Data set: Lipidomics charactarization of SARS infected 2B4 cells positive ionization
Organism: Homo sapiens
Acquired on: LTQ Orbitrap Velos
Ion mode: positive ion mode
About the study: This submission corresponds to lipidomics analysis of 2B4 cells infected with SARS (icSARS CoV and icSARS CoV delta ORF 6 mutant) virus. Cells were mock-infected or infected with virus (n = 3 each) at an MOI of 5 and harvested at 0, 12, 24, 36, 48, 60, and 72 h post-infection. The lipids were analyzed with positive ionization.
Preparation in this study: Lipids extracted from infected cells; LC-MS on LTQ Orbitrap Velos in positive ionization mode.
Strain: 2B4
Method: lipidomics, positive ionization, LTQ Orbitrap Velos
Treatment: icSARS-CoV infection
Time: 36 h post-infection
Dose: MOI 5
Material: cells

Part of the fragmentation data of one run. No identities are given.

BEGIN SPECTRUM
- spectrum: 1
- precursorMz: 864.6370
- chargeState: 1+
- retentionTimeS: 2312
#peak_mz,Int.
96.0659,0.05
111.9774,0.05
184.0730,0.45
256.2622,0.11
266.2843,0.07
284.2953,0.21
302.3044,0.06
522.5235,1.00
540.5316,0.11
569.4911,0.04
END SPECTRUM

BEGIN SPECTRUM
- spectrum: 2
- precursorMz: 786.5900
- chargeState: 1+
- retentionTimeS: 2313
#peak_mz,Int.
124.9996,0.02
184.0730,1.00
185.0767,0.21
186.0774,0.10
645.4850,0.03
END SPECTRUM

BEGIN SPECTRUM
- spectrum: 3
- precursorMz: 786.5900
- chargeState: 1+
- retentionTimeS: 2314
#peak_mz,Int.
184.0151,1.00
185.0056,0.24
186.0070,0.10
645.5248,0.11
727.5938,0.03
743.4932,0.11
END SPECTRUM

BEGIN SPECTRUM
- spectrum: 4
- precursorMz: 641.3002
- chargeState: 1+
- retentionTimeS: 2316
#peak_mz,Int.
249.1971,0.04
267.2410,0.86
339.9957,0.29
584.4218,0.03
585.3235,0.03
623.6525,0.16
624.3150,1.00
END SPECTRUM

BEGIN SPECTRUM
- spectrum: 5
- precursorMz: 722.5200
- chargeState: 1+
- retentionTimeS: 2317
#peak_mz,Int.
91.0540,0.04
93.0699,0.04
119.0850,0.04
131.0853,0.05
184.0730,1.00
185.0767,0.27
186.0774,0.09
266.2833,0.08
359.2567,0.11
364.2603,0.08
END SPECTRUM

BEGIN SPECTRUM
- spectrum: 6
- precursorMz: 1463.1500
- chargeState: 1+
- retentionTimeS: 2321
#peak_mz,Int.
705.6338,0.64
719.5621,0.03
758.6013,1.00
759.6531,0.06
772.7011,0.09
882.7156,0.02
888.7302,0.03
941.6769,0.94
942.4761,0.04
943.6917,0.03
END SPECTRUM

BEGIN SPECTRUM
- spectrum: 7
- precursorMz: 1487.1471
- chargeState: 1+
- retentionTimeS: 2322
#peak_mz,Int.
703.6476,0.04
705.6579,0.60
758.6135,0.03
782.6140,1.00
783.6339,0.04
784.6458,0.04
796.6947,0.09
965.6938,0.87
967.7805,0.04
1428.2711,0.03
END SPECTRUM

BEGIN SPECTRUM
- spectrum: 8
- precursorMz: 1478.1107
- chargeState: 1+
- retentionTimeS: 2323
#peak_mz,Int.
720.6174,0.88
721.6074,0.80
733.6711,0.13
734.6935,0.11
746.7173,0.15
747.7153,0.16
758.6335,0.89
759.6371,1.00
773.6750,0.12
1420.1888,0.11
END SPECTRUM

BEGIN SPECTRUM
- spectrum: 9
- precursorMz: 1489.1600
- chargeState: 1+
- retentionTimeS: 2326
#peak_mz,Int.
705.6522,0.51
706.6401,0.22
707.7039,0.11
782.7649,0.21
783.6534,0.22
784.6580,1.00
798.7362,0.09
965.7668,0.06
966.7362,0.19
967.7070,0.88
END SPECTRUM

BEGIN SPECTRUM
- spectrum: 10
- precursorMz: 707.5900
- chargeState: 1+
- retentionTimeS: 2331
#peak_mz,Int.
184.0476,1.00
185.0365,0.32
186.0320,0.12
689.6478,0.08
END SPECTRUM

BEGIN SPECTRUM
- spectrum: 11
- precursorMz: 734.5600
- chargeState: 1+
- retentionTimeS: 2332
#peak_mz,Int.
184.0257,1.00
185.0211,0.32
186.0535,0.13
350.2556,0.07
385.3879,0.02
END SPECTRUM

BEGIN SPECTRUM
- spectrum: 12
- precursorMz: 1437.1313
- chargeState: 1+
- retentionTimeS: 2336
#peak_mz,Int.
705.6825,0.66
719.6915,0.03
732.6282,1.00
733.6941,0.03
746.6213,0.09
888.8490,0.03
915.7197,1.00
END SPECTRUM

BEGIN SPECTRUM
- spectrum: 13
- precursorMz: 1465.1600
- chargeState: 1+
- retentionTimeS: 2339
#peak_mz,Int.
705.6541,0.37
706.6431,0.70
707.6907,0.39
732.6526,0.18
758.6505,0.65
759.6388,1.00
760.6424,0.58
941.7107,0.28
942.7087,0.79
943.7056,0.70
END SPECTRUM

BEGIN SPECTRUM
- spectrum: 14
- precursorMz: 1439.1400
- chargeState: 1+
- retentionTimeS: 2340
#peak_mz,Int.
705.6631,0.38
706.6371,0.74
707.6110,0.45
732.5967,0.66
733.6160,1.00
734.5810,0.57
747.6074,0.10
915.6780,0.35
916.7020,0.92
917.6781,0.63
END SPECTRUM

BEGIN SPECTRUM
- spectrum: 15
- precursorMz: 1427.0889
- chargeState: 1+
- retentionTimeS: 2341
#peak_mz,Int.
705.7438,0.21
706.6052,0.53
707.6151,0.37
720.6683,0.58
721.6328,1.00
722.6488,0.44
735.6547,0.12
903.7467,0.29
904.7845,0.63
905.6758,0.50
END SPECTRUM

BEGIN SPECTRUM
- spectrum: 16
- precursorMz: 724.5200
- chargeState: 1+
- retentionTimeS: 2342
#peak_mz,Int.
359.2792,0.18
360.2786,0.34
361.2739,0.24
364.2773,0.73
365.2754,1.00
366.2863,0.57
583.5458,0.05
648.5039,0.03
668.4385,0.13
706.5898,0.33
END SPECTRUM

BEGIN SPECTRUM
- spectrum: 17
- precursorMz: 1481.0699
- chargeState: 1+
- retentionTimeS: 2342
#peak_mz,Int.
721.5107,0.51
722.7268,0.52
723.6766,0.57
734.6421,0.26
758.7155,0.41
759.6994,1.00
760.6876,0.44
761.6669,0.51
776.6997,0.26
1422.1714,0.31
END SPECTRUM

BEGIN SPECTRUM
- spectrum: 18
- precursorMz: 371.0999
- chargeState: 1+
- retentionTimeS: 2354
#peak_mz,Int.
91.0573,0.17
111.0438,0.04
149.0449,0.03
266.9983,0.05
268.9774,0.08
281.0501,0.05
285.0089,1.00
299.0611,0.08
325.3264,0.03
355.0688,0.13
END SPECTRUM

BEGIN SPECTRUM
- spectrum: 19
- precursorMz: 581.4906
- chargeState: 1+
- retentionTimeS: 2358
#peak_mz,Int.
123.0455,0.07
267.2032,0.10
277.2814,0.07
279.2511,1.00
283.2050,0.07
469.3933,0.09
489.5298,0.10
525.3621,0.75
563.5762,0.25
565.1838,0.08
END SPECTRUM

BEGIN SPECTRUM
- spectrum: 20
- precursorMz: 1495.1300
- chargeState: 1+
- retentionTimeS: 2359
#peak_mz,Int.
705.6489,0.52
719.7530,0.03
736.6554,0.03
790.6288,1.00
804.7166,0.09
973.7197,0.66
1436.2930,0.03
END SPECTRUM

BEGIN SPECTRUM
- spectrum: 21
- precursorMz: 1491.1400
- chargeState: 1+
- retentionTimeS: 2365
#peak_mz,Int.
706.6356,0.40
732.5930,0.68
733.6215,0.69
758.6471,0.88
759.6892,0.88
784.5945,0.49
785.6410,1.00
786.6710,0.44
968.7073,0.71
969.7319,0.52
END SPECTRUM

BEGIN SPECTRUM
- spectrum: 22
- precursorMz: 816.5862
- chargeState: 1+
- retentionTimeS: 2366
#peak_mz,Int.
184.0199,1.00
506.3918,0.03
550.3741,0.19
631.6440,0.16
675.6225,0.11
756.6109,0.02
END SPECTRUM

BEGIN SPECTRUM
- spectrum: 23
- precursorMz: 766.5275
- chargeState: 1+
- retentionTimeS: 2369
#peak_mz,Int.
95.0855,0.04
109.1010,0.02
119.0854,0.03
121.1010,0.03
133.1010,0.02
184.0731,1.00
203.1791,0.03
265.2520,0.02
339.2888,0.17
625.5184,0.11
END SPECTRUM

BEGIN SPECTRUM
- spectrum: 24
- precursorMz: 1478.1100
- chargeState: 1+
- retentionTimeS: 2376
#peak_mz,Int.
720.6364,0.92
732.6305,0.26
734.6203,0.13
746.6041,0.33
758.6459,1.00
760.7458,0.08
772.7645,0.14
903.6765,0.04
941.7754,0.05
1419.1614,0.07
END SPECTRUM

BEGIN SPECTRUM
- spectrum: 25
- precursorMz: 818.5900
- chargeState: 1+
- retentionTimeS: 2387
#peak_mz,Int.
184.0244,1.00
185.0249,0.18
185.9818,0.03
507.3773,0.02
550.3843,0.06
551.3826,0.11
552.3674,0.04
633.6212,0.05
759.5703,0.03
END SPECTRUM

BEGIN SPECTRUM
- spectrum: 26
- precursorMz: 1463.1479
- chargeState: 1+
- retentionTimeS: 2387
#peak_mz,Int.
704.6823,0.06
705.6644,0.63
717.6991,0.08
746.5671,0.05
758.6567,1.00
759.5933,0.08
772.6939,0.08
929.7618,0.04
941.7483,0.83
942.5769,0.05
END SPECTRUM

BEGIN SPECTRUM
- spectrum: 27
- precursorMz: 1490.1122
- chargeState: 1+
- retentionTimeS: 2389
#peak_mz,Int.
706.6075,0.11
732.6095,0.84
746.6137,0.14
758.6254,1.00
772.6177,0.11
784.6483,0.20
785.6830,0.11
967.7675,0.07
968.7264,0.10
1431.2604,0.07
END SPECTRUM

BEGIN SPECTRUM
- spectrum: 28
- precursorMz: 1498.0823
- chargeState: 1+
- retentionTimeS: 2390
#peak_mz,Int.
690.5986,0.59
716.6377,0.13
732.6241,0.20
740.6768,0.15
758.6890,0.12
766.5931,0.31
782.7473,0.12
791.6953,0.22
792.6953,0.19
808.6548,1.00
END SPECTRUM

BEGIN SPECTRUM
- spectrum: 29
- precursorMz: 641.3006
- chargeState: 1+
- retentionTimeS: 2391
#peak_mz,Int.
249.2414,0.04
267.2384,0.64
283.2605,0.02
303.1898,0.03
339.9795,0.21
529.5015,0.06
584.4077,0.11
585.4484,0.57
622.5659,0.05
624.2047,1.00
END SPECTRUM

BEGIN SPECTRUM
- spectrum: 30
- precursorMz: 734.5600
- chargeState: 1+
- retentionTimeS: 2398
#peak_mz,Int.
183.9994,1.00
184.9840,0.29
185.9993,0.11
END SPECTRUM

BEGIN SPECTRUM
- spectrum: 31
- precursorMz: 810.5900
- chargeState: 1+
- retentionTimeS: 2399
#peak_mz,Int.
183.9988,1.00
185.0015,0.12
185.9854,0.03
528.3725,0.04
END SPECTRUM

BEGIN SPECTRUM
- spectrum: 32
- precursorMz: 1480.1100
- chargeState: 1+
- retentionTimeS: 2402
#peak_mz,Int.
690.6012,0.63
721.6504,0.43
732.6204,0.39
733.6279,0.53
734.6263,0.44
747.6757,0.77
748.6489,0.50
759.6368,0.60
760.6639,0.47
790.6298,1.00
END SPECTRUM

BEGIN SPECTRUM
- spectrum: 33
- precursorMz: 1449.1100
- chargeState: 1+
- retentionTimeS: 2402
#peak_mz,Int.
690.6077,0.88
691.6262,0.69
704.6136,0.11
705.6921,0.10
717.6169,0.10
732.6794,0.11
758.6372,1.00
759.6403,0.94
772.5991,0.11
773.6509,0.17
END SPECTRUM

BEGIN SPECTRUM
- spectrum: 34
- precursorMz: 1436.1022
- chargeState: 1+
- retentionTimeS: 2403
#peak_mz,Int.
690.6178,0.89
704.6229,0.12
716.7088,0.07
720.6587,0.08
746.6425,1.00
760.6579,0.15
873.7684,0.04
929.6641,0.09
1377.1243,0.05
END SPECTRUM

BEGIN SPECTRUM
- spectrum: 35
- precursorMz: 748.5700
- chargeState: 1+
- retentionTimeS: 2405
#peak_mz,Int.
184.0481,1.00
185.0349,0.30
186.0541,0.11
359.2770,0.08
364.2807,0.03
388.2796,0.05
390.2952,0.29
730.5815,0.06
END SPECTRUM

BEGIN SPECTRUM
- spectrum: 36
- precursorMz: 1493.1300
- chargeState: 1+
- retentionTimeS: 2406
#peak_mz,Int.
733.5996,0.04
734.7710,0.03
746.6439,0.95
747.6495,1.00
760.6742,0.14
761.6537,0.17
773.7292,0.04
929.7189,0.05
930.7487,0.06
1434.1989,0.06
END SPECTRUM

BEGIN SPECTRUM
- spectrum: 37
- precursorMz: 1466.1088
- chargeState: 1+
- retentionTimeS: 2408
#peak_mz,Int.
707.7337,0.04
720.6092,0.91
733.6880,0.05
734.5927,0.18
746.6398,1.00
747.6084,0.04
760.7167,0.11
903.6600,0.05
929.7653,0.05
1407.0918,0.06
END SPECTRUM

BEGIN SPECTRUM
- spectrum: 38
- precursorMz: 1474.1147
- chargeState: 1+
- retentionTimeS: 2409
#peak_mz,Int.
690.5923,0.76
704.6652,0.09
716.6034,0.23
758.6463,0.28
783.7846,0.04
784.6476,1.00
798.7124,0.18
873.7251,0.05
967.6627,0.07
1415.1741,0.07
END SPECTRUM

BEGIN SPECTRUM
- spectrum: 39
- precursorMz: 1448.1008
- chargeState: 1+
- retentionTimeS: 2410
#peak_mz,Int.
690.5818,0.82
704.6639,0.11
716.6166,0.13
732.5925,0.16
758.6013,1.00
759.2563,0.05
772.6883,0.16
873.7151,0.04
941.7086,0.08
1389.1372,0.07
END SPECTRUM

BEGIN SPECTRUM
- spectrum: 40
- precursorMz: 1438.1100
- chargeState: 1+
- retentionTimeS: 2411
#peak_mz,Int.
690.5748,0.49
691.5968,0.89
692.6564,0.82
705.6595,0.16
706.6770,0.31
732.5912,0.33
746.6245,0.71
747.6382,1.00
748.6161,0.61
1379.1927,0.15
END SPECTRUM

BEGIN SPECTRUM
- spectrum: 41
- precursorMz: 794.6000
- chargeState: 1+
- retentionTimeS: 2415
#peak_mz,Int.
184.0402,1.00
185.0273,0.21
186.0202,0.04
611.5728,0.03
652.6080,0.04
653.6169,0.24
735.5735,0.12
END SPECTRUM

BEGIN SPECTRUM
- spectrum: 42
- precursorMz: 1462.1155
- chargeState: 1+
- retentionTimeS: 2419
#peak_mz,Int.
690.6104,0.32
704.7014,0.06
716.5987,0.98
730.6387,0.13
746.6052,1.00
760.7093,0.16
772.6461,0.38
786.6399,0.06
929.7944,0.06
1403.1508,0.06
END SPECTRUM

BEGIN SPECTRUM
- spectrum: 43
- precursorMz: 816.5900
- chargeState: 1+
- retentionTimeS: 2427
#peak_mz,Int.
184.0613,1.00
506.4437,0.03
550.4090,0.18
631.6442,0.08
674.6240,0.04
675.5964,0.08
756.5836,0.17
757.6053,0.07
772.5678,0.05
773.5755,0.03
END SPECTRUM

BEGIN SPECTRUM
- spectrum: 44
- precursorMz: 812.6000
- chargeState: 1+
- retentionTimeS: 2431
#peak_mz,Int.
183.9969,1.00
184.9925,0.20
186.0138,0.05
627.5817,0.12
671.6147,0.03
753.5466,0.09
769.5586,0.02
END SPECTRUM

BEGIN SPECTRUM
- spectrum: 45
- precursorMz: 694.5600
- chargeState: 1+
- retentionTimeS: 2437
#peak_mz,Int.
184.0235,1.00
184.9980,0.35
186.0216,0.15
637.4619,0.04
638.4674,0.19
END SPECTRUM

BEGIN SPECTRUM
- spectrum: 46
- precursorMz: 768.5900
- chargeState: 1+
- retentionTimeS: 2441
#peak_mz,Int.
184.0228,1.00
185.0102,0.20
186.0236,0.06
526.3558,0.03
527.3564,0.06
528.3452,0.03
585.5566,0.08
626.6028,0.05
627.5947,0.38
709.5222,0.37
END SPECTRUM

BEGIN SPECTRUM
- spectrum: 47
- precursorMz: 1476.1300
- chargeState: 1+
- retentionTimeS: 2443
#peak_mz,Int.
692.6315,1.00
706.6923,0.12
718.6271,0.21
758.6057,0.18
759.5974,0.10
784.6663,0.83
785.7348,0.08
798.6842,0.15
967.7009,0.09
1417.2689,0.10
END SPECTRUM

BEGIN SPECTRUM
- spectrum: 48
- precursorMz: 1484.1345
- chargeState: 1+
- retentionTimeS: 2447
#peak_mz,Int.
692.6024,0.80
706.6471,0.12
717.6152,0.11
718.6519,0.35
766.6475,0.27
767.6635,0.14
768.6168,0.11
792.6788,1.00
806.6862,0.14
1425.2155,0.09
END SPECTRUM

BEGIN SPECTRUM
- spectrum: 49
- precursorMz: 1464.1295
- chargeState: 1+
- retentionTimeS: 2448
#peak_mz,Int.
692.6166,1.00
706.6768,0.16
717.7074,0.14
718.6676,0.51
732.6353,0.17
746.6488,0.41
747.6500,0.17
772.6443,0.78
786.7334,0.15
955.7819,0.12
END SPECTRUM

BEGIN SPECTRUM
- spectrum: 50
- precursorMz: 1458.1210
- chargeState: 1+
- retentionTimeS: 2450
#peak_mz,Int.
691.6172,0.04
692.6124,1.00
706.6298,0.12
716.6270,0.04
742.7077,0.06
766.6268,0.82
767.6190,0.04
780.7314,0.14
949.7515,0.09
1399.0819,0.05
END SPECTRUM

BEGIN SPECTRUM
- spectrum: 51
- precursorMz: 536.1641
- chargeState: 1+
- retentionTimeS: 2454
#peak_mz,Int.
149.0446,0.42
167.0551,0.15
221.0840,0.11
223.0631,0.09
281.0506,0.60
299.0612,1.00
341.0171,0.07
344.9759,0.25
359.0278,0.14
415.0357,0.35
END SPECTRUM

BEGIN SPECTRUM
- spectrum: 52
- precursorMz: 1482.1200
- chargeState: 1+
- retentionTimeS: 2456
#peak_mz,Int.
690.5836,0.10
716.5999,0.94
730.6875,0.13
766.6094,1.00
780.6526,0.13
790.7231,0.06
792.5886,0.24
899.7509,0.08
949.7349,0.06
1423.1851,0.07
END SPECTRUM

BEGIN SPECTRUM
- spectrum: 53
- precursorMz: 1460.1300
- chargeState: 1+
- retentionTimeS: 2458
#peak_mz,Int.
692.5923,0.68
693.6052,1.00
694.5823,0.52
718.5991,0.11
742.5950,0.11
766.6151,0.42
767.6007,0.76
768.6544,0.57
781.7202,0.12
782.7257,0.12
END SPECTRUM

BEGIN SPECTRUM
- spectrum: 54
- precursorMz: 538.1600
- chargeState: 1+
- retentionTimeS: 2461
#peak_mz,Int.
149.0446,0.87
167.0551,0.31
281.0506,0.61
282.0510,0.33
283.0479,0.58
299.0613,0.97
300.0621,0.53
301.0585,1.00
346.9733,0.41
417.0340,0.47
END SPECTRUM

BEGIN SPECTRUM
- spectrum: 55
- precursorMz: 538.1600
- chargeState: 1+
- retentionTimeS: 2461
#peak_mz,Int.
281.0620,0.11
282.0518,0.07
283.0322,0.12
504.1720,0.08
505.1421,0.39
520.1014,0.25
521.1619,1.00
END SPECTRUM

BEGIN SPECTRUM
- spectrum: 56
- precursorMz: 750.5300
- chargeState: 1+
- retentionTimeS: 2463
#peak_mz,Int.
267.2654,0.04
364.2810,0.78
365.2708,1.00
366.2716,0.49
385.2811,0.19
386.2780,0.40
387.2798,0.32
609.5690,0.08
731.7441,0.03
732.5919,0.33
END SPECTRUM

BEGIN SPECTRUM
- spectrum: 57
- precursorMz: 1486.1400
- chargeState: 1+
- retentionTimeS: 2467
#peak_mz,Int.
692.6171,0.50
693.6102,0.74
718.6174,0.60
719.6501,1.00
720.6057,0.73
766.7035,0.78
767.6089,0.78
768.6642,0.56
793.6431,0.78
794.6649,0.52
END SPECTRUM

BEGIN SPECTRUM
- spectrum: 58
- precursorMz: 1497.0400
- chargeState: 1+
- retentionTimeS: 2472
#peak_mz,Int.
705.7236,0.65
730.6354,0.52
731.6930,0.68
766.7323,0.35
767.7456,0.47
780.6833,0.35
781.7476,0.32
792.6897,1.00
793.8304,0.48
975.8282,0.71
END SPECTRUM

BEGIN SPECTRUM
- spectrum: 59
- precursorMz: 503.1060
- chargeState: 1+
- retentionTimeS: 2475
#peak_mz,Int.
91.0575,0.10
149.0448,1.00
167.0553,0.34
221.0843,0.16
239.0949,0.10
281.0510,0.45
299.0616,0.76
326.9659,0.07
344.9763,0.56
359.0286,0.10
END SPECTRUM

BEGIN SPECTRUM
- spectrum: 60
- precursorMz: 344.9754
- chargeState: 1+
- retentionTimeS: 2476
#peak_mz,Int.
233.0558,0.19
288.2869,0.31
289.1605,0.13
298.3671,0.14
299.2168,0.13
313.1935,1.00
326.2840,0.21
327.1989,0.75
328.1562,0.11
329.0459,0.14
END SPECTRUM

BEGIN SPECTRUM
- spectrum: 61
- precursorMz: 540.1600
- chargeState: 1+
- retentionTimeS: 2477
#peak_mz,Int.
149.0445,0.49
151.0414,0.34
283.0479,0.59
285.0455,0.25
299.0609,0.29
300.0616,0.25
301.0581,1.00
302.0589,0.35
303.0555,0.45
419.0314,0.44
END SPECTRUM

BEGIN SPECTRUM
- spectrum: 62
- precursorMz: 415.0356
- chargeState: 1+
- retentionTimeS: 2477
#peak_mz,Int.
91.0574,0.10
119.0854,0.66
326.9650,0.13
344.9760,1.00
399.0049,0.03
415.0356,0.39
END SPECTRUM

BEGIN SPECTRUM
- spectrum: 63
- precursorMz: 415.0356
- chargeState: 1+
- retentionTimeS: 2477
#peak_mz,Int.
91.0449,0.03
119.0724,1.00
127.0098,0.08
132.9926,0.07
277.1054,0.07
295.1032,0.27
326.9728,0.72
344.9499,0.07
397.3304,0.06
399.0959,0.03
END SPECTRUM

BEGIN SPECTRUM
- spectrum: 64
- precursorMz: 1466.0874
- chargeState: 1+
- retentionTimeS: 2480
#peak_mz,Int.
692.6657,0.37
693.6688,0.50
718.6971,0.46
719.6732,1.00
720.7712,0.82
733.7023,0.37
746.7463,0.56
747.6797,0.72
748.6324,0.41
773.7016,0.56
END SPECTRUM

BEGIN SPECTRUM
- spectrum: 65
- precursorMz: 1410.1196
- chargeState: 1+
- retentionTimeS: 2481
#peak_mz,Int.
692.6362,0.84
693.6281,0.17
694.7437,0.06
706.7131,0.13
717.6573,0.08
718.6547,1.00
732.6398,0.15
875.7347,0.06
901.7708,0.09
1351.2500,0.08
END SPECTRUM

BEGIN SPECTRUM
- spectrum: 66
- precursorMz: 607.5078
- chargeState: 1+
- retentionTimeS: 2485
#peak_mz,Int.
279.2583,0.48
309.1835,0.02
495.3195,0.11
551.3793,1.00
552.3613,0.02
589.5175,0.05
END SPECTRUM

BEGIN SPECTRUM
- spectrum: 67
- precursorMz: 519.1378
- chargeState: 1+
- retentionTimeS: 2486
#peak_mz,Int.
149.0446,0.26
167.0551,0.12
221.0844,0.07
264.2681,1.00
265.2711,0.18
281.0505,0.35
299.0612,0.52
344.9757,0.16
359.0290,0.07
415.0356,0.07
END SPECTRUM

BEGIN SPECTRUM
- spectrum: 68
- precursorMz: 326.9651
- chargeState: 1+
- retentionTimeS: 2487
#peak_mz,Int.
174.9875,0.07
177.1379,0.08
221.2230,0.08
250.9775,1.00
271.2515,0.12
281.3244,0.05
285.2740,0.09
308.3394,0.10
309.1830,0.38
309.8999,0.06
END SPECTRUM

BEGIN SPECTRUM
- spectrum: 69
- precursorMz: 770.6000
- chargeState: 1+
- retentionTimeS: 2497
#peak_mz,Int.
184.0386,1.00
185.0355,0.21
186.0334,0.04
386.2682,0.05
505.2651,0.04
629.5686,0.15
647.5719,0.09
727.5327,0.80
728.1515,0.03
END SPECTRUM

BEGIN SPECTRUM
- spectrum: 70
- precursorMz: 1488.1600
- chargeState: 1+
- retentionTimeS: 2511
#peak_mz,Int.
718.6769,0.52
719.6764,0.86
720.6488,0.46
742.6743,0.25
744.7014,0.17
746.6349,0.30
768.6577,0.69
769.6801,1.00
770.6787,0.59
783.7035,0.16
END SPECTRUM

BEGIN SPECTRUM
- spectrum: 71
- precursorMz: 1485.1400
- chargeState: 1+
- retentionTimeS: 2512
#peak_mz,Int.
716.6218,0.37
717.6148,0.47
718.6519,0.75
719.6390,0.80
742.6477,0.55
743.6694,0.63
766.7107,0.54
767.6559,0.67
768.6650,0.97
769.6929,1.00
END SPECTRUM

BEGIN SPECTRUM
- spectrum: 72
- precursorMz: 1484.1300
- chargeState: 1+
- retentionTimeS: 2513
#peak_mz,Int.
692.7148,0.12
716.6344,0.47
718.6625,0.87
742.6567,0.62
766.6318,0.63
768.6672,1.00
780.7399,0.13
782.6437,0.10
792.7048,0.12
1425.2152,0.10
END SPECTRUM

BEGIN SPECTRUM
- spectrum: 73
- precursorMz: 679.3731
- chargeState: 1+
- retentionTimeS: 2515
#peak_mz,Int.
184.0282,0.23
305.3241,0.15
322.0384,0.28
323.3112,1.00
567.3597,0.18
622.5934,0.09
623.4543,0.97
660.8082,0.05
661.7096,0.14
662.4011,0.70
END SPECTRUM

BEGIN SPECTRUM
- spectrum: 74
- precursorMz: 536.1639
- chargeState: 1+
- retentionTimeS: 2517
#peak_mz,Int.
149.0446,0.42
167.0551,0.15
221.0841,0.09
281.0507,0.59
299.0612,1.00
344.9758,0.24
359.0278,0.15
415.0357,0.32
479.2699,0.28
480.2732,0.09
END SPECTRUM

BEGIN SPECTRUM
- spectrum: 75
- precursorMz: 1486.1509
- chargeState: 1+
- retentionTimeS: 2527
#peak_mz,Int.
718.6056,0.94
719.6306,0.80
732.6608,0.14
733.6965,0.12
768.6438,0.99
769.6467,1.00
782.6552,0.16
783.6774,0.20
951.7373,0.10
1428.2722,0.11
END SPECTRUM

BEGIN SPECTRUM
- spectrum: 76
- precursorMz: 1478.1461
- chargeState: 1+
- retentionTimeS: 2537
#peak_mz,Int.
718.6359,1.00
719.6852,0.03
732.6356,0.13
734.6468,0.09
744.6700,0.14
760.6626,0.74
774.6644,0.14
901.8209,0.03
943.8390,0.09
1419.2672,0.07
END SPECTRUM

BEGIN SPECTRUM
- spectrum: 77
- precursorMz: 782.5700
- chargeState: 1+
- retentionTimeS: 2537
#peak_mz,Int.
184.0354,0.74
198.0232,0.02
599.5423,0.20
627.5827,0.02
641.6013,0.03
722.6135,0.04
723.5372,1.00
724.1445,0.05
END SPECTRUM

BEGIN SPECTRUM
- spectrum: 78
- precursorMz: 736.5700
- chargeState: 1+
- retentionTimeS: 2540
#peak_mz,Int.
124.9997,0.02
184.0731,1.00
185.0767,0.25
186.0774,0.11
END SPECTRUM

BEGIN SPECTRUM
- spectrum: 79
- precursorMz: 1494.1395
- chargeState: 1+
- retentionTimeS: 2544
#peak_mz,Int.
733.7770,0.03
734.6226,0.93
748.6589,0.14
760.6639,1.00
761.7012,0.02
762.7401,0.02
774.6359,0.14
917.6187,0.06
943.7307,0.08
1435.2601,0.06
END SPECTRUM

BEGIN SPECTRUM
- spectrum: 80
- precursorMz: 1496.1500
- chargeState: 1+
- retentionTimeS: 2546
#peak_mz,Int.
734.6220,0.55
735.6241,0.98
736.6201,0.52
749.6414,0.11
760.6473,0.54
761.6503,1.00
762.6631,0.59
774.6550,0.09
775.6493,0.15
1437.1638,0.12
END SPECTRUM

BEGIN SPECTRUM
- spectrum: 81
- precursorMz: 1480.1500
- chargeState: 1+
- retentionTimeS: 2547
#peak_mz,Int.
718.6227,0.62
719.6523,1.00
720.6597,0.63
734.6374,0.37
744.6162,0.19
745.6711,0.37
746.6685,0.37
760.6440,0.53
761.6675,0.73
762.6637,0.41
END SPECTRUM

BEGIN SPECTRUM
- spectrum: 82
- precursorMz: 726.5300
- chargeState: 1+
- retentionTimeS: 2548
#peak_mz,Int.
361.2678,0.16
362.2797,0.31
363.2762,0.23
364.2654,0.70
365.2639,1.00
366.2410,0.54
366.8505,0.03
585.5768,0.02
708.5909,0.35
END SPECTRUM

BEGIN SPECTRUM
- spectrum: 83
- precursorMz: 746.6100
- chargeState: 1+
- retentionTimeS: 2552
#peak_mz,Int.
184.0143,1.00
185.0252,0.17
186.0166,0.05
386.2529,0.03
605.5385,0.08
623.5397,0.04
703.5200,0.46
END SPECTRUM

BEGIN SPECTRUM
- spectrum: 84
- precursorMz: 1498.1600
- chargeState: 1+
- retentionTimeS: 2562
#peak_mz,Int.
734.5857,0.24
735.6168,0.67
736.6630,0.98
737.6443,0.60
738.6465,0.19
760.6489,0.20
761.6696,0.75
762.6644,1.00
763.6486,0.68
764.6683,0.26
END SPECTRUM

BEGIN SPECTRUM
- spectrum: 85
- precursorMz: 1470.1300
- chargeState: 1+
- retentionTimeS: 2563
#peak_mz,Int.
734.6613,0.63
735.6479,1.00
736.6490,0.64
748.6793,0.08
749.6636,0.14
750.6562,0.12
917.7186,0.03
918.7876,0.06
919.7289,0.04
1411.2177,0.06
END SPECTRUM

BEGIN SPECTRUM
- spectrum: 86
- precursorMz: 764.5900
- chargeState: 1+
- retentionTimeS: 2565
#peak_mz,Int.
124.9997,0.03
184.0730,1.00
185.0767,0.43
186.0774,0.43
187.0809,0.10
END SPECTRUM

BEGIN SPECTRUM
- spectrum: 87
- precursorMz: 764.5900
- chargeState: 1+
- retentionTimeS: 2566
#peak_mz,Int.
184.0325,1.00
185.0239,0.49
186.0325,0.47
187.0277,0.11
623.6216,0.03
705.5585,0.07
END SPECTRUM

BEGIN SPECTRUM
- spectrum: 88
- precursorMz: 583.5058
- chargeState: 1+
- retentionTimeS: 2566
#peak_mz,Int.
203.1405,0.08
267.1990,0.06
269.2019,0.18
277.2402,0.07
279.2711,1.00
285.2043,0.14
491.4997,0.18
509.5382,0.09
527.4020,0.36
565.5526,0.30
END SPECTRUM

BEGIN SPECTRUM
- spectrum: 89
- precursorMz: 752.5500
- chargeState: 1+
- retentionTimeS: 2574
#peak_mz,Int.
362.2849,0.25
364.2857,0.48
365.2836,0.62
366.2748,0.31
388.3100,0.31
389.3076,0.22
390.2947,0.63
391.2911,1.00
392.3005,0.55
734.6306,0.51
END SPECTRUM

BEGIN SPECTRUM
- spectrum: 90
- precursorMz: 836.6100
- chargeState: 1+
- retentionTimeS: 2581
#peak_mz,Int.
184.0308,1.00
185.0055,0.13
186.0058,0.03
651.5959,0.19
END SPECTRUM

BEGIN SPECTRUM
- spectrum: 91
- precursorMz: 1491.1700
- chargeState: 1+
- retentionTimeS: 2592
#peak_mz,Int.
730.6458,0.39
731.6763,0.83
745.7417,0.07
760.6581,1.00
761.6759,0.39
774.7600,0.09
775.7114,0.08
786.6600,0.10
787.7792,0.06
943.7228,0.74
END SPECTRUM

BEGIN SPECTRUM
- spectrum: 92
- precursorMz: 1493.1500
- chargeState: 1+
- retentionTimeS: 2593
#peak_mz,Int.
732.6978,0.86
733.6775,0.75
734.6742,0.14
747.8214,0.13
760.7343,0.49
761.7749,1.00
774.5835,0.13
787.7253,0.17
944.7765,0.20
945.7092,0.12
END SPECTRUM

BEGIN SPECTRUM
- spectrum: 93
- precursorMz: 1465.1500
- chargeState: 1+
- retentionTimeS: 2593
#peak_mz,Int.
704.6317,0.68
705.6461,0.81
731.6943,0.19
734.6285,0.23
760.6619,1.00
761.6395,0.87
774.6542,0.13
917.7592,0.17
943.7216,0.33
944.7068,0.15
END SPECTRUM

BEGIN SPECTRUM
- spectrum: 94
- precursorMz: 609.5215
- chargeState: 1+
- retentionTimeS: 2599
#peak_mz,Int.
269.2460,0.06
279.2547,1.00
285.1831,0.06
287.2402,0.07
305.2720,0.23
311.3065,0.07
355.0879,0.26
517.5874,0.07
553.3910,0.13
591.5651,0.35
END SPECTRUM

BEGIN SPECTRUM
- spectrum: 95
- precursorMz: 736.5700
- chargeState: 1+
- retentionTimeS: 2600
#peak_mz,Int.
184.0731,1.00
185.0768,0.26
186.0775,0.11
END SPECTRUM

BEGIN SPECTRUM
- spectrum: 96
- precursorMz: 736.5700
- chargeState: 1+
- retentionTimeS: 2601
#peak_mz,Int.
184.0370,1.00
185.0273,0.30
186.0228,0.12
END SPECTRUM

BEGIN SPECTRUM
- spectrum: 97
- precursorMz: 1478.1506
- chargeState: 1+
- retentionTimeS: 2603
#peak_mz,Int.
718.5977,1.00
732.7396,0.10
734.6180,0.08
744.6793,0.14
760.6666,0.68
761.6895,0.05
774.6877,0.14
786.7057,0.05
943.7472,0.09
1419.2274,0.06
END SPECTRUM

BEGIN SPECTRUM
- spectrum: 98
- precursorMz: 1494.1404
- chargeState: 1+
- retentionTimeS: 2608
#peak_mz,Int.
734.6356,0.95
735.6414,0.85
748.6622,0.10
749.6346,0.13
760.6492,0.92
761.6571,1.00
774.6679,0.14
775.7003,0.15
944.7582,0.08
1436.2778,0.11
END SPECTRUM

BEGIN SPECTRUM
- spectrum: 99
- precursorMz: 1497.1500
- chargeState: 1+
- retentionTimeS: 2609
#peak_mz,Int.
734.6486,0.36
735.6367,0.91
736.6306,0.90
737.6309,0.34
750.6792,0.13
760.6472,0.36
761.6707,0.95
762.6475,1.00
763.6753,0.40
1438.1821,0.14
END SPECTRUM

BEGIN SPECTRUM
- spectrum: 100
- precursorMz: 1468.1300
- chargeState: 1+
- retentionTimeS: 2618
#peak_mz,Int.
706.6257,0.07
707.6309,0.14
708.7278,0.07
734.6392,1.00
748.6285,0.17
760.7461,0.06
761.7316,0.12
762.6982,0.08
917.6969,0.06
1409.1853,0.06
END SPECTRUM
